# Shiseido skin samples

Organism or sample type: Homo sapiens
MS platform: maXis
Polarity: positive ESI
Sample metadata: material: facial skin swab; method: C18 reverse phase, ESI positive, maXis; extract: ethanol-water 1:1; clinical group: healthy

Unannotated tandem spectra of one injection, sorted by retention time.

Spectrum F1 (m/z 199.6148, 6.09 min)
87.081 301
100.990 295
109.102 277
111.078 313
112.989 160
121.100 329
123.121 140
131.000 828
131.026 124
135.121 403
149.011 295
149.131 171
150.014 149
167.021 502
174.970 175
179.101 999
180.103 218
188.105 909
190.124 292
191.182 160
192.108 207
192.182 164

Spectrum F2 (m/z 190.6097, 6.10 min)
81.061 43
91.048 43
109.101 167
113.987 151
121.103 135
123.121 212
131.002 999
132.138 24
135.117 159
145.078 342
148.991 259
149.013 367
149.166 145
161.093 296
167.022 599
172.983 55
179.099 283
188.103 349

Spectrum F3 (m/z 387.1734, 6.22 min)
129.067 68
136.921 113
154.937 86
172.941 104
185.900 59
190.955 201
193.921 57
202.109 54
208.967 121
212.159 56
253.181 82
287.193 56
302.193 61
324.334 59
333.140 85
351.153 199
368.879 60
369.114 61
369.159 999
370.155 79
383.201 66
387.171 454

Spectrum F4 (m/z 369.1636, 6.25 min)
136.921 369
142.939 78
153.049 115
154.930 158
157.100 98
172.946 133
182.192 78
190.952 387
192.971 97
193.943 83
208.965 189
223.857 88
230.936 99
261.929 97
263.072 83
296.295 89
322.135 103
333.138 105
349.063 88
351.150 167
367.311 134
369.163 999

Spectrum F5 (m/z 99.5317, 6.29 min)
76.091 29
79.017 540
87.003 169
88.022 999
88.077 175
89.021 211
91.027 270
97.029 888
97.056 206

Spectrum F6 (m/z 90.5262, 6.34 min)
88.023 999

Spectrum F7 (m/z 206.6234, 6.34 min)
116.986 252
121.099 672
121.113 402
130.999 884
134.941 261
149.014 844
150.087 491
167.026 716
167.150 133
168.066 84
170.963 517
185.034 327
185.053 464
187.112 535
189.999 248
195.116 999

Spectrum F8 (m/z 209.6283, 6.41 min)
81.065 35
95.086 194
96.090 295
103.979 45
109.105 363
110.105 189
112.024 227
123.116 217
125.127 282
131.001 754
143.154 187
149.010 999
167.027 833
168.100 356
188.102 245
189.110 757
196.128 288
198.121 880

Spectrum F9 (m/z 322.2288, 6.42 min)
95.087 50
96.088 34
111.122 35
112.027 455
132.008 48
149.015 71
167.023 92
183.081 86
189.967 35
193.038 32
209.991 38
211.204 50
217.125 287
218.127 35
223.048 295
229.221 41
267.157 52
285.240 74
286.060 61
303.183 393
304.185 61
322.227 999

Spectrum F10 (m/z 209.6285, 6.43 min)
81.068 134
95.077 114
95.108 119
100.119 147
104.040 192
109.102 132
131.001 677
132.007 150
149.012 628
151.048 131
152.967 170
167.023 999
170.015 157
174.056 150
175.096 143
179.106 172
189.069 163
189.112 733
189.242 129
190.039 205
198.121 727
203.056 128

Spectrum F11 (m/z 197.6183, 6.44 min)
81.070 280
94.019 277
111.080 155
131.001 205
135.952 65
149.011 999
150.013 191
153.022 310
156.965 274
163.137 132
166.104 173
167.027 422
174.986 173
176.089 217
185.034 148
192.979 171

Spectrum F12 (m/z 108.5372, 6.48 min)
78.939 85
78.964 154
79.019 632
87.004 569
88.022 999
90.951 441
97.027 685
98.012 691
99.921 112
99.977 133
101.900 361

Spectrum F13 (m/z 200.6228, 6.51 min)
81.069 153
96.088 116
97.102 135
131.003 347
149.012 753
149.056 160
150.014 107
151.143 127
153.007 150
159.002 116
167.023 999
169.026 135
174.062 135
175.011 138
177.973 107
181.113 202
185.032 272
189.115 503
195.079 135
198.119 706
199.090 99
199.121 166

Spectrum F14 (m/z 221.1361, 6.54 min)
95.083 113
98.975 85
100.995 123
109.102 71
111.114 109
122.126 110
123.121 91
131.004 580
149.012 261
155.000 95
164.982 107
167.023 739
171.103 81
188.001 190
189.112 292
189.233 95
189.997 82
198.121 999
205.197 111
208.041 100
211.204 190
213.092 71

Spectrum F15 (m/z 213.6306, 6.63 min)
93.069 381
112.085 233
112.988 149
121.104 400
131.002 356
147.051 236
149.015 283
151.147 218
166.933 414
167.023 999
184.115 461
187.997 189
202.122 683
205.042 261
208.217 207
211.103 367

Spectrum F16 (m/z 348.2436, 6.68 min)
81.071 33
95.086 39
112.028 167
121.098 21
131.001 39
135.117 37
137.128 22
149.012 22
219.212 22
220.216 19
223.050 197
224.050 23
230.137 149
237.220 21
293.179 196
294.180 20
311.190 355
311.254 31
312.192 48
329.200 192
330.205 30
348.243 999

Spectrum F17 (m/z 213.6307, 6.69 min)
81.070 89
97.104 111
103.025 62
109.104 106
111.080 110
112.028 76
112.991 135
121.104 64
128.119 63
131.002 458
135.078 63
135.117 225
137.127 77
149.012 999
167.021 420
181.087 91
185.033 256
193.118 489
193.161 92
202.124 248
203.119 69
211.132 124

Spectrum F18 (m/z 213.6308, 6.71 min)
91.055 187
93.068 178
95.084 198
100.992 308
112.991 248
131.001 272
134.994 227
144.001 149
149.012 698
150.012 170
151.147 254
153.128 161
167.027 466
185.033 163
193.115 999
200.950 370
202.122 792
205.134 201
211.131 778

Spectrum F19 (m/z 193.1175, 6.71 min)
82.072 93
95.082 232
97.061 181
119.004 144
121.101 458
123.117 95
127.108 206
134.042 148
139.110 144
147.000 92
149.015 791
149.133 169
155.146 138
156.969 296
163.140 144
167.023 610
168.019 121
174.969 212
176.982 109
185.040 199
186.109 247
193.118 999

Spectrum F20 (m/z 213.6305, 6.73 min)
112.990 192
113.100 195
115.969 115
121.102 223
130.999 540
136.119 182
144.993 151
149.010 999
151.149 138
156.070 225
167.006 223
167.026 584
167.057 207
173.967 307
184.116 274
187.999 220
193.115 266
202.125 469
203.952 187
208.009 156
211.133 261
212.124 528

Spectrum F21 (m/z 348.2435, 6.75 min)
95.083 26
112.028 77
121.100 41
123.114 28
131.000 18
149.015 45
167.022 30
219.212 21
223.049 129
230.138 47
237.224 53
241.058 23
263.169 34
293.184 95
294.183 39
311.189 471
311.241 20
312.193 32
329.196 261
330.203 59
338.888 19
348.243 999

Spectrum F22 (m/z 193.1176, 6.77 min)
85.062 89
95.086 548
112.028 258
116.987 153
121.099 201
131.001 470
132.003 244
149.012 999
149.132 247
151.160 126
163.147 201
167.023 758
167.134 105
169.022 124
169.159 336
170.162 244
176.985 215
185.033 172
193.115 712

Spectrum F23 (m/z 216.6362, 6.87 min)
95.081 237
98.977 121
109.097 186
123.075 190
123.116 178
125.128 109
131.000 524
134.978 111
149.015 314
149.093 142
150.017 182
151.020 204
167.026 999
171.100 101
185.038 305
195.065 99
195.979 198
205.131 346
208.042 131
209.083 162
209.126 235
214.133 194

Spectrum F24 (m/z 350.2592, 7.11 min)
95.086 86
99.078 54
112.027 183
131.001 168
141.163 87
149.014 46
211.109 69
217.029 51
223.049 385
231.142 149
263.885 60
273.138 98
295.192 98
311.143 47
311.183 60
313.206 270
313.273 185
331.214 461
335.206 50
345.784 87
346.241 72
350.258 999

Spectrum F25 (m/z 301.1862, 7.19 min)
95.088 81
109.100 66
111.080 51
121.101 82
130.044 67
149.058 102
161.061 80
174.066 58
175.072 61
176.072 89
183.076 415
187.022 53
207.054 97
208.060 87
213.181 78
233.064 123
235.076 62
251.081 103
252.088 52
277.097 52
281.244 54
301.185 999

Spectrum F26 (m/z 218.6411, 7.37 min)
93.068 100
95.085 116
95.110 126
97.101 180
98.976 112
101.995 154
112.993 75
121.101 135
126.099 92
131.001 464
135.115 341
149.013 890
153.000 145
167.024 999
185.028 112
197.192 92
198.130 184
200.908 78
207.131 212
207.249 144
217.106 84
217.127 109

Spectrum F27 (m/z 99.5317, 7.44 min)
88.024 931
90.523 999
99.533 494

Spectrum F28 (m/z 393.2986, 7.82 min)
225.064 86
258.286 27
341.184 108
345.242 115
353.273 78
364.806 124
367.296 27
373.237 72
391.326 106
393.301 999

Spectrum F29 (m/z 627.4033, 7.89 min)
112.126 97
164.099 97
178.119 173
267.004 167
300.902 114
311.294 104
312.300 172
315.236 159
327.206 99
404.818 122
423.334 107
481.273 102
500.327 103
571.432 111
583.878 99
603.395 125
606.470 102
611.480 117
623.905 106
624.469 99
625.426 115
627.405 999

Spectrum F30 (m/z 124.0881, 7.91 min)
123.050 30
123.091 256
124.030 159
124.090 999

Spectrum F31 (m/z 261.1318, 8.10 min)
161.153 60
200.869 60
202.894 83
226.019 119
261.131 999

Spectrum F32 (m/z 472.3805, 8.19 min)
95.086 38
112.118 38
170.112 33
196.131 185
197.139 38
203.182 43
217.035 32
224.160 93
236.159 60
236.207 38
238.185 66
250.167 26
269.247 38
303.199 39
333.262 40
346.278 31
387.254 25
404.325 36
454.361 46
456.726 38
470.386 41
472.378 999

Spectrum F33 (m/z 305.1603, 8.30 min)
200.925 56
305.159 999

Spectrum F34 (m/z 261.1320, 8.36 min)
78.015 21
140.002 21
243.177 116
261.130 999

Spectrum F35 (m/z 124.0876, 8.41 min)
123.051 27
123.091 108
123.116 19
123.961 19
124.038 20
124.045 27
124.087 999
124.140 28

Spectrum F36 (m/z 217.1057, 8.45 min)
148.939 277
156.140 230
217.107 999

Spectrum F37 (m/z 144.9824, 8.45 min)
121.967 999

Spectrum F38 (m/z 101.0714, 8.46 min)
100.511 107
101.072 999
101.139 130
101.362 74

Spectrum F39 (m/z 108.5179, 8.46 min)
78.060 817
95.745 999

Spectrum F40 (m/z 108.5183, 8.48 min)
108.083 685
108.518 999
108.903 639

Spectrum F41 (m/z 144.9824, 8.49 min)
121.966 999
144.982 762

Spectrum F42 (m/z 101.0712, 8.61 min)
101.073 999
101.303 90
101.356 50

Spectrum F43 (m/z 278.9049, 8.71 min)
124.026 215
144.056 248
150.062 261
184.882 253
191.102 140
196.095 143
220.939 124
221.228 145
244.288 97
277.257 172
278.906 999

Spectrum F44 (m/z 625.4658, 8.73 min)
97.102 198
141.155 227
160.982 148
219.138 202
226.987 186
231.124 225
255.237 145
298.075 166
311.293 148
426.335 198
428.761 193
429.324 164
512.766 175
559.750 223
562.790 179
587.462 154
613.333 164
622.410 141
623.032 247
623.375 309
623.931 236
625.463 999

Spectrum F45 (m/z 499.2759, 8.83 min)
162.906 175
166.043 93
181.966 117
213.162 84
218.118 74
226.926 73
268.823 117
284.817 121
286.933 79
302.819 80
322.864 218
362.929 92
385.797 74
390.868 145
400.806 162
415.226 82
430.719 123
438.828 205
479.291 79
480.722 86
484.780 99
499.272 999

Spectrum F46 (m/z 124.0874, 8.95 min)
123.091 116
124.087 999

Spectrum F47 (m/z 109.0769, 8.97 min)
109.079 999
109.262 103

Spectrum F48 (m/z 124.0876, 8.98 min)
106.958 15
124.088 999

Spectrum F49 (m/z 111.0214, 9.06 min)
110.072 999
111.061 237
111.092 341
111.108 213

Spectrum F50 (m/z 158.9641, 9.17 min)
90.976 999
158.961 81

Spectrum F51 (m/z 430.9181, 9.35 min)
90.974 218
211.225 40
226.920 282
226.955 999
228.756 48
278.905 287
285.142 142
293.204 196
300.887 398
322.866 169
340.874 234
379.816 97
386.880 145
429.241 148

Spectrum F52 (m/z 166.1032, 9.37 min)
147.108 229
148.109 53
151.071 174
157.066 36
166.103 999

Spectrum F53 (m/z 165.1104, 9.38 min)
124.084 323
148.074 370
165.111 999

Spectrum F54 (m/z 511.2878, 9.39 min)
142.938 999
144.941 106
158.181 33
200.066 55
211.124 12
216.910 48
257.212 49
257.258 19
260.870 33
304.980 36
330.870 40
360.864 24
362.823 76
364.826 46
371.151 45
377.910 58
437.212 36
467.864 30
469.379 48
492.729 20
509.258 25
511.285 127

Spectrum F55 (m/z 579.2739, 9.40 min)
119.084 59
142.937 53
164.922 999
210.924 240
269.282 50
279.870 29
309.094 43
330.851 31
343.214 43
405.998 65
408.895 38
420.742 61
429.188 73
462.768 46
466.733 51
484.749 53
508.423 41
508.888 30
511.280 67
536.680 31
577.420 29
579.275 109

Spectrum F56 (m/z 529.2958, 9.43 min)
142.939 999
143.109 38
158.918 90
183.206 47
224.970 112
226.952 82
361.132 73
425.491 30
426.801 66
476.725 89
511.234 59
511.285 656
512.285 81
512.331 77
513.293 52
521.606 67
527.327 32
527.391 175

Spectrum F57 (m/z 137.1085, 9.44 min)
109.076 222
137.107 999

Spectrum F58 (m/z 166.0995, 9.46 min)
97.077 459
124.085 999
125.081 515

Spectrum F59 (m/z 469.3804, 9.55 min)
93.978 18
223.907 62
240.915 74
244.183 49
261.959 77
353.796 49
363.821 70
402.805 62
423.950 41
467.222 50
467.413 62
469.377 999

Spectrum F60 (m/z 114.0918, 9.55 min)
114.091 999

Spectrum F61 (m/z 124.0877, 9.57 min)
83.067 10
124.087 999

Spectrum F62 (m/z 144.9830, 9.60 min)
103.959 144
121.965 999
121.985 139
144.981 575

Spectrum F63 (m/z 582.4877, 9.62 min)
95.085 13
98.061 14
104.069 15
121.100 17
137.132 28
149.137 26
150.134 13
150.158 13
164.920 91
166.917 20
198.146 23
199.153 16
231.208 14
260.247 15
266.237 17
334.275 154
335.277 43
364.278 15
365.285 32
580.263 13
580.895 15
582.487 999
